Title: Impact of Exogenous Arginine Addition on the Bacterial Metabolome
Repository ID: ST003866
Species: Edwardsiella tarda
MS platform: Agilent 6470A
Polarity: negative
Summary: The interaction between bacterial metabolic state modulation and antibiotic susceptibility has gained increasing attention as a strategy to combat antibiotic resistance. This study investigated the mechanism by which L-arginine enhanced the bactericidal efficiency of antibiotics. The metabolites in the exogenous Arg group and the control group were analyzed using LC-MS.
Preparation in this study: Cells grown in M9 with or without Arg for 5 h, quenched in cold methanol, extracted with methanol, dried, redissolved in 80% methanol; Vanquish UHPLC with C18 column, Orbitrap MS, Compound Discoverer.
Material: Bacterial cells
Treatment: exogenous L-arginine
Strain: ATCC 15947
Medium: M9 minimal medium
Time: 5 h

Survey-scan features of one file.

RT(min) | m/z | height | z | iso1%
5.28 | 883.014 | 4.1e5 | - | -
5.28 | 710.884 | 4.1e5 | - | -
5.28 | 730.353 | 3.5e5 | - | -
5.29 | 176.038 | 2.4e6 | - | -
5.29 | 249.038 | 1.4e6 | - | -
5.29 | 642.359 | 6.9e5 | - | -
5.29 | 135.044 | 6.2e5 | - | -
5.29 | 511.257 | 4.9e5 | - | -
5.29 | 698.328 | 4.7e5 | - | -
5.29 | 598.161 | 4.6e5 | - | -
5.29 | 421.209 | 4.3e5 | - | -
5.29 | 497.237 | 4.2e5 | - | -
5.29 | 565.708 | 3.9e5 | 2 | 73
5.30 | 203.082 | 2.9e6 | 1 | 12
5.30 | 271.070 | 1.6e6 | - | -
5.30 | 167.032 | 1.2e6 | - | -
5.30 | 541.229 | 7.5e5 | 2 | 44
5.30 | 393.142 | 5.7e5 | - | -
5.30 | 378.167 | 5.1e5 | - | -
5.30 | 413.584 | 5.0e5 | - | -
5.30 | 111.008 | 4.7e5 | - | -
5.30 | 163.001 | 4.6e5 | - | -
5.30 | 280.083 | 4.6e5 | - | -
5.30 | 119.049 | 4.1e5 | - | -
5.30 | 394.162 | 4.1e5 | - | -
5.30 | 235.019 | 3.9e5 | - | -
5.30 | 213.037 | 3.9e5 | - | -
5.31 | 176.997 | 2.3e6 | - | -
5.31 | 757.387 | 1.2e6 | 1 | 45
5.31 | 227.103 | 1.0e6 | - | -
5.31 | 639.313 | 8.9e5 | - | -
5.31 | 371.101 | 7.9e5 | - | -
5.31 | 580.226 | 7.7e5 | - | -
5.31 | 487.241 | 7.7e5 | - | -
5.31 | 572.570 | 6.7e5 | 2 | 50
5.31 | 678.811 | 6.4e5 | 2 | 67
5.31 | 1083.467 | 6.3e5 | 1 | 60
5.31 | 537.236 | 4.7e5 | - | -
5.31 | 355.162 | 4.6e5 | - | -
5.31 | 112.962 | 4.3e5 | - | -
5.31 | 195.030 | 3.8e5 | - | -
5.31 | 751.574 | 3.7e5 | - | -
5.31 | 644.365 | 3.6e5 | - | -
5.32 | 687.369 | 2.9e6 | 1 | 30
5.32 | 403.162 | 2.8e6 | 1 | 17
5.32 | 455.097 | 2.0e6 | 1 | 21
5.32 | 453.082 | 1.2e6 | - | -
5.32 | 509.189 | 1.1e6 | - | -
5.32 | 925.398 | 8.4e5 | 1 | 38
5.32 | 427.256 | 5.7e5 | - | -
5.32 | 823.914 | 5.5e5 | 2 | 95
5.32 | 456.210 | 5.1e5 | - | -
5.32 | 495.209 | 4.7e5 | - | -
5.32 | 693.311 | 4.5e5 | - | -
5.32 | 769.317 | 4.3e5 | - | -
5.32 | 700.366 | 4.3e5 | - | -
5.32 | 692.341 | 4.2e5 | 2 | 93
5.32 | 592.308 | 4.2e5 | - | -
5.32 | 771.884 | 4.2e5 | 2 | 118
5.32 | 302.991 | 4.0e5 | - | -
5.32 | 1015.021 | 3.9e5 | - | -
5.32 | 490.195 | 3.8e5 | - | -
5.32 | 524.237 | 3.7e5 | - | -
5.32 | 709.353 | 3.7e5 | - | -
5.32 | 552.232 | 3.5e5 | - | -
5.33 | 747.333 | 2.8e6 | 1 | 43
5.33 | 687.297 | 1.4e6 | 1 | 33
5.33 | 525.340 | 7.7e5 | - | -
5.33 | 457.058 | 5.9e5 | - | -
5.33 | 306.075 | 5.0e5 | - | -
5.33 | 149.027 | 4.5e5 | - | -
5.33 | 682.307 | 4.1e5 | - | -
5.33 | 147.065 | 3.5e5 | - | -
5.34 | 357.089 | 2.3e6 | - | -
5.34 | 549.268 | 1.5e6 | 1 | 33
5.34 | 143.034 | 1.4e6 | - | -
5.34 | 825.451 | 8.9e5 | 1 | 38
5.34 | 452.010 | 7.7e5 | - | -
5.34 | 379.071 | 7.6e5 | - | -
5.34 | 498.016 | 7.4e5 | - | -
5.34 | 435.251 | 6.4e5 | - | -
5.34 | 544.022 | 6.4e5 | - | -
5.34 | 298.140 | 5.4e5 | - | -
5.34 | 499.025 | 5.4e5 | - | -
5.34 | 238.999 | 4.9e5 | - | -
5.34 | 535.075 | 4.7e5 | - | -
5.34 | 560.259 | 4.6e5 | - | -
5.34 | 181.014 | 4.4e5 | - | -
5.34 | 489.069 | 4.1e5 | - | -
5.34 | 421.236 | 3.9e5 | - | -
5.34 | 774.361 | 3.9e5 | - | -
5.34 | 269.068 | 3.7e5 | - | -
5.34 | 332.161 | 3.6e5 | - | -
5.34 | 643.341 | 3.5e5 | - | -
5.34 | 199.061 | 3.4e5 | - | -
5.34 | 587.047 | 3.3e5 | - | -
5.34 | 557.057 | 3.3e5 | - | -
5.35 | 721.279 | 9.1e5 | - | -
5.35 | 609.254 | 8.8e5 | - | -
5.35 | 684.343 | 8.3e5 | 2 | 87
5.35 | 364.188 | 6.8e5 | - | -
5.35 | 507.221 | 5.8e5 | - | -
5.35 | 594.253 | 5.4e5 | - | -
5.35 | 389.147 | 5.0e5 | - | -
5.35 | 613.314 | 4.0e5 | - | -
5.35 | 605.258 | 4.0e5 | - | -
5.35 | 563.247 | 3.6e5 | - | -
5.35 | 391.198 | 3.5e5 | - | -
5.35 | 586.320 | 3.4e5 | - | -
5.36 | 453.199 | 9.2e5 | - | -
5.36 | 609.224 | 8.8e5 | 2 | 66
5.36 | 133.028 | 6.5e5 | - | -
5.36 | 207.030 | 6.0e5 | - | -
5.36 | 328.151 | 4.0e5 | - | -
5.36 | 431.251 | 3.8e5 | - | -
5.36 | 716.400 | 3.6e5 | - | -
5.36 | 659.312 | 3.5e5 | - | -
5.37 | 624.410 | 1.4e6 | 1 | 36
5.37 | 461.240 | 1.3e6 | - | -
5.37 | 249.019 | 9.2e5 | - | -
5.37 | 425.143 | 8.8e5 | - | -
5.37 | 225.897 | 7.6e5 | - | -
5.37 | 311.090 | 7.2e5 | - | -
5.37 | 471.148 | 6.2e5 | - | -
5.37 | 160.025 | 5.9e5 | - | -
5.37 | 109.028 | 5.7e5 | - | -
5.37 | 465.198 | 5.6e5 | - | -
5.37 | 261.074 | 5.5e5 | - | -
5.37 | 249.074 | 5.1e5 | - | -
5.37 | 217.047 | 4.5e5 | - | -
5.37 | 190.050 | 4.3e5 | - | -
5.37 | 826.408 | 3.9e5 | 1 | 78
5.37 | 528.232 | 3.8e5 | - | -
5.37 | 631.295 | 3.7e5 | - | -
5.37 | 559.237 | 3.3e5 | - | -
5.38 | 495.625 | 2.7e6 | 2 | 43
5.38 | 624.337 | 2.2e6 | 1 | 35
5.38 | 531.261 | 1.3e6 | - | -
5.38 | 182.045 | 1.2e6 | - | -
5.38 | 770.334 | 1.1e6 | 1 | 42
5.38 | 483.619 | 1.1e6 | - | -
5.38 | 222.983 | 8.9e5 | - | -
5.38 | 390.203 | 8.8e5 | - | -
5.38 | 655.379 | 8.0e5 | - | -
5.38 | 479.214 | 7.4e5 | - | -
5.38 | 754.898 | 7.2e5 | 2 | 108
5.38 | 1047.556 | 7.1e5 | 2 | 105
5.38 | 691.269 | 6.0e5 | - | -
5.38 | 250.033 | 5.2e5 | - | -
5.38 | 337.104 | 5.1e5 | - | -
5.38 | 364.152 | 4.5e5 | - | -
5.38 | 1017.540 | 4.2e5 | 2 | 115
5.38 | 173.081 | 3.9e5 | - | -
5.38 | 457.194 | 3.7e5 | - | -
5.38 | 591.279 | 3.5e5 | - | -
5.38 | 461.205 | 3.5e5 | - | -
5.38 | 626.247 | 3.4e5 | - | -
5.39 | 118.991 | 2.0e6 | - | -
5.39 | 117.054 | 1.2e6 | - | -
5.39 | 735.354 | 1.1e6 | 2 | 71
5.39 | 201.076 | 9.8e5 | - | -
5.39 | 671.326 | 8.6e5 | 1 | 40
5.39 | 427.183 | 8.2e5 | - | -
5.39 | 285.908 | 7.7e5 | - | -
5.39 | 544.262 | 7.3e5 | - | -
5.39 | 166.995 | 7.3e5 | - | -
5.39 | 678.346 | 6.0e5 | - | -
5.39 | 543.279 | 5.9e5 | - | -
5.39 | 487.258 | 5.2e5 | - | -
5.39 | 189.076 | 4.6e5 | - | -
5.39 | 608.257 | 4.1e5 | - | -
5.39 | 433.173 | 3.7e5 | - | -
5.40 | 277.123 | 2.8e6 | - | -
5.40 | 302.984 | 1.9e6 | 1 | 23
5.40 | 203.092 | 8.1e5 | - | -
5.40 | 1012.038 | 7.4e5 | 2 | 126
5.40 | 313.100 | 6.2e5 | - | -
5.40 | 362.952 | 5.7e5 | - | -
5.40 | 760.374 | 5.3e5 | - | -
5.40 | 426.199 | 5.3e5 | - | -
5.40 | 293.151 | 4.1e5 | - | -
5.40 | 613.357 | 4.0e5 | - | -
5.40 | 775.364 | 3.7e5 | - | -
5.40 | 435.189 | 3.5e5 | - | -
5.40 | 350.135 | 3.4e5 | - | -
5.41 | 162.981 | 3.3e6 | - | -
5.41 | 488.188 | 9.8e5 | - | -
5.41 | 314.209 | 9.3e5 | - | -
5.41 | 378.203 | 8.6e5 | - | -
5.41 | 381.089 | 7.8e5 | - | -
5.41 | 204.992 | 6.7e5 | - | -
5.41 | 405.250 | 6.0e5 | - | -
5.41 | 138.019 | 5.8e5 | - | -
5.41 | 303.913 | 5.1e5 | - | -
5.41 | 506.262 | 4.7e5 | - | -
5.41 | 206.045 | 4.6e5 | - | -
5.41 | 499.204 | 3.7e5 | - | -
5.41 | 657.360 | 3.4e5 | - | -
5.41 | 284.974 | 3.3e5 | - | -
5.42 | 512.272 | 1.0e6 | - | -
5.42 | 136.039 | 9.8e5 | - | -
5.42 | 375.131 | 7.8e5 | - | -
5.42 | 429.199 | 7.0e5 | - | -
5.42 | 421.137 | 6.7e5 | - | -
5.42 | 546.221 | 6.6e5 | - | -
5.42 | 406.198 | 6.2e5 | - | -
5.42 | 118.029 | 5.4e5 | - | -
5.42 | 505.243 | 3.9e5 | - | -
5.43 | 518.262 | 2.9e6 | 1 | 29
5.43 | 484.278 | 1.6e6 | - | -
5.43 | 502.288 | 1.3e6 | 1 | 26
5.43 | 593.295 | 1.3e6 | 1 | 31
5.43 | 641.364 | 1.2e6 | - | -
5.43 | 255.089 | 1.2e6 | - | -
5.43 | 235.003 | 1.2e6 | - | -
5.43 | 363.120 | 1.2e6 | - | -
5.43 | 172.097 | 1.2e6 | - | -
5.43 | 552.229 | 1.1e6 | 1 | 37
5.43 | 240.974 | 8.0e5 | - | -
5.43 | 302.151 | 7.6e5 | - | -
5.43 | 422.193 | 7.4e5 | - | -
5.43 | 233.930 | 6.7e5 | - | -
5.43 | 496.325 | 6.3e5 | - | -
5.43 | 485.272 | 6.3e5 | - | -
5.43 | 573.268 | 6.2e5 | - | -
5.43 | 566.246 | 5.5e5 | - | -
5.43 | 569.331 | 4.7e5 | - | -
5.43 | 704.825 | 4.5e5 | 2 | 97
5.43 | 468.319 | 4.5e5 | - | -
5.43 | 444.246 | 3.8e5 | - | -
5.43 | 479.299 | 3.7e5 | - | -
5.43 | 640.332 | 3.5e5 | - | -
5.43 | 628.260 | 3.5e5 | - | -
5.43 | 175.001 | 3.4e5 | - | -
5.44 | 373.115 | 2.3e6 | - | -
5.44 | 179.034 | 2.3e6 | - | -
5.44 | 401.240 | 1.5e6 | - | -
5.44 | 257.068 | 1.4e6 | - | -
5.44 | 385.246 | 1.4e6 | - | -
5.44 | 380.181 | 1.3e6 | - | -
5.44 | 419.121 | 1.3e6 | - | -
5.44 | 501.268 | 1.0e6 | - | -
5.44 | 442.267 | 8.7e5 | - | -
5.44 | 492.283 | 6.7e5 | - | -
5.44 | 521.105 | 6.2e5 | - | -
5.44 | 605.293 | 6.2e5 | - | -
5.44 | 263.140 | 5.9e5 | - | -
5.44 | 390.169 | 5.9e5 | - | -
5.44 | 813.399 | 5.4e5 | 1 | 59
5.44 | 614.245 | 5.4e5 | - | -
5.44 | 563.285 | 4.6e5 | - | -
5.44 | 588.282 | 4.6e5 | - | -
5.44 | 455.251 | 4.5e5 | - | -
5.44 | 701.343 | 4.4e5 | - | -
5.44 | 606.254 | 4.3e5 | - | -
5.44 | 628.334 | 3.9e5 | - | -
5.44 | 386.158 | 3.5e5 | - | -
5.44 | 538.250 | 3.4e5 | - | -
5.45 | 151.039 | 2.3e6 | - | -
5.45 | 428.251 | 1.9e6 | 1 | 21
5.45 | 516.267 | 1.7e6 | 1 | 22
5.45 | 556.298 | 1.2e6 | - | -
5.45 | 806.913 | 9.2e5 | 2 | 85
5.45 | 702.385 | 8.4e5 | 1 | 51
5.45 | 283.083 | 7.8e5 | - | -
5.45 | 812.381 | 7.0e5 | - | -
5.45 | 394.196 | 7.0e5 | - | -
5.45 | 947.876 | 5.6e5 | 2 | 116
5.45 | 453.178 | 5.1e5 | - | -
5.45 | 520.278 | 5.0e5 | - | -
5.45 | 219.027 | 4.8e5 | - | -
5.45 | 241.073 | 4.6e5 | - | -
5.45 | 504.246 | 4.4e5 | - | -
5.45 | 441.272 | 3.4e5 | - | -
5.46 | 215.082 | 2.6e6 | - | -
5.46 | 515.283 | 1.6e6 | - | -
5.46 | 408.177 | 1.5e6 | - | -
5.46 | 458.262 | 1.4e6 | - | -
5.46 | 544.299 | 1.4e6 | 1 | 34
5.46 | 492.210 | 1.3e6 | - | -
5.46 | 343.198 | 1.1e6 | - | -
5.46 | 316.187 | 8.9e5 | - | -
5.46 | 233.103 | 8.4e5 | - | -
5.46 | 216.993 | 8.3e5 | - | -
5.46 | 392.183 | 7.8e5 | - | -
5.46 | 283.070 | 7.5e5 | - | -
5.46 | 356.147 | 7.0e5 | - | -
5.46 | 487.240 | 5.2e5 | - | -
5.46 | 422.157 | 4.2e5 | - | -
5.46 | 526.288 | 4.1e5 | - | -
5.46 | 884.451 | 4.0e5 | - | -
5.47 | 756.392 | 1.0e6 | - | -
5.47 | 856.949 | 8.7e5 | 2 | 158
5.47 | 145.007 | 7.9e5 | - | -
5.47 | 312.156 | 7.2e5 | - | -
5.47 | 562.263 | 6.0e5 | - | -
5.47 | 108.044 | 4.7e5 | - | -
5.48 | 243.171 | 1.8e6 | - | -
5.48 | 300.193 | 1.6e6 | - | -
5.48 | 169.991 | 9.4e5 | - | -
5.48 | 126.001 | 9.1e5 | - | -
5.48 | 217.013 | 8.8e5 | - | -
5.48 | 286.177 | 8.8e5 | - | -
5.48 | 687.333 | 7.9e5 | - | -
5.48 | 196.983 | 7.5e5 | - | -
5.48 | 627.337 | 7.4e5 | - | -
5.48 | 213.963 | 6.2e5 | - | -
5.48 | 473.262 | 6.1e5 | - | -
5.48 | 414.235 | 5.9e5 | - | -
5.48 | 229.013 | 5.4e5 | - | -
5.48 | 867.495 | 4.6e5 | - | -
5.48 | 502.252 | 4.5e5 | - | -
5.48 | 407.149 | 4.3e5 | - | -
5.48 | 348.193 | 4.2e5 | - | -
5.48 | 704.328 | 4.2e5 | - | -
5.48 | 663.337 | 4.1e5 | - | -
5.48 | 194.924 | 4.1e5 | - | -
5.48 | 610.358 | 3.9e5 | - | -
5.48 | 122.023 | 3.9e5 | - | -
5.48 | 525.304 | 3.6e5 | - | -
5.49 | 344.182 | 3.0e6 | 1 | 19
5.49 | 584.785 | 2.0e6 | 2 | 51
5.49 | 684.358 | 1.7e6 | 1 | 33
5.49 | 295.911 | 1.7e6 | - | -
5.49 | 697.353 | 1.6e6 | 1 | 34
5.49 | 1170.579 | 1.3e6 | 1 | 63
5.49 | 527.212 | 1.2e6 | - | -
5.49 | 773.386 | 7.8e5 | - | -
5.49 | 790.383 | 7.8e5 | 1 | 51
5.49 | 366.164 | 6.9e5 | - | -
5.49 | 387.225 | 6.9e5 | - | -
5.49 | 502.305 | 6.8e5 | - | -
5.49 | 528.303 | 6.7e5 | - | -
5.49 | 878.437 | 6.3e5 | - | -
5.49 | 472.277 | 6.3e5 | - | -
5.49 | 837.365 | 5.6e5 | - | -
5.49 | 599.341 | 5.4e5 | - | -
5.49 | 575.798 | 5.3e5 | - | -
5.49 | 273.146 | 4.8e5 | - | -
5.49 | 428.121 | 4.6e5 | - | -
5.49 | 529.298 | 4.5e5 | - | -
5.49 | 536.236 | 4.0e5 | - | -
5.49 | 218.068 | 3.9e5 | - | -
5.49 | 489.236 | 3.9e5 | - | -
5.49 | 282.985 | 3.8e5 | - | -
5.49 | 225.017 | 3.5e5 | - | -
5.50 | 369.178 | 1.8e6 | - | -
5.50 | 615.336 | 1.6e6 | 1 | 34
5.50 | 631.350 | 1.4e6 | - | -
5.50 | 449.204 | 1.3e6 | - | -
5.50 | 658.343 | 1.0e6 | - | -
5.50 | 912.471 | 9.7e5 | 1 | 60
5.50 | 772.386 | 6.6e5 | - | -
5.50 | 185.081 | 6.1e5 | - | -
5.50 | 392.219 | 5.7e5 | - | -
5.50 | 541.299 | 4.9e5 | - | -
5.50 | 442.162 | 4.7e5 | - | -
5.50 | 316.166 | 4.3e5 | - | -
5.50 | 555.315 | 3.4e5 | - | -
5.51 | 221.045 | 2.3e6 | - | -
5.51 | 443.251 | 1.4e6 | - | -
5.51 | 383.230 | 1.0e6 | - | -
5.51 | 212.053 | 9.9e5 | - | -
5.51 | 499.289 | 9.5e5 | - | -
5.51 | 401.204 | 7.3e5 | - | -
5.51 | 294.951 | 6.8e5 | - | -
5.51 | 718.291 | 6.7e5 | - | -
5.51 | 629.315 | 5.1e5 | - | -
5.51 | 427.219 | 4.4e5 | - | -
5.51 | 540.303 | 4.2e5 | - | -
5.51 | 977.926 | 4.1e5 | - | -
5.51 | 447.224 | 4.1e5 | - | -
5.51 | 277.014 | 4.0e5 | - | -
5.52 | 212.997 | 2.7e6 | - | -
5.52 | 411.261 | 2.2e6 | - | -
5.52 | 186.982 | 1.7e6 | - | -
5.52 | 506.747 | 1.5e6 | 2 | 84
5.52 | 1014.504 | 1.2e6 | 1 | 60
5.52 | 594.278 | 8.3e5 | - | -
5.52 | 486.235 | 7.6e5 | - | -
5.52 | 271.047 | 7.2e5 | - | -
5.52 | 326.172 | 6.0e5 | - | -
5.52 | 104.994 | 4.6e5 | - | -
5.53 | 415.220 | 3.1e6 | 1 | 20
5.53 | 194.045 | 3.0e6 | - | -
5.53 | 372.143 | 1.6e6 | - | -
5.53 | 600.337 | 1.5e6 | - | -
5.53 | 272.980 | 1.5e6 | - | -
5.53 | 131.036 | 1.4e6 | - | -
5.53 | 682.378 | 1.3e6 | 1 | 39
5.53 | 989.461 | 1.2e6 | 1 | 50
5.53 | 181.047 | 1.1e6 | - | -
5.53 | 132.044 | 9.2e5 | - | -
5.53 | 277.155 | 8.9e5 | - | -
5.53 | 472.241 | 8.5e5 | - | -
5.53 | 413.240 | 7.6e5 | - | -
5.53 | 417.178 | 7.4e5 | - | -
5.53 | 552.265 | 6.8e5 | - | -
5.53 | 606.277 | 6.4e5 | - | -
5.53 | 155.070 | 6.4e5 | - | -
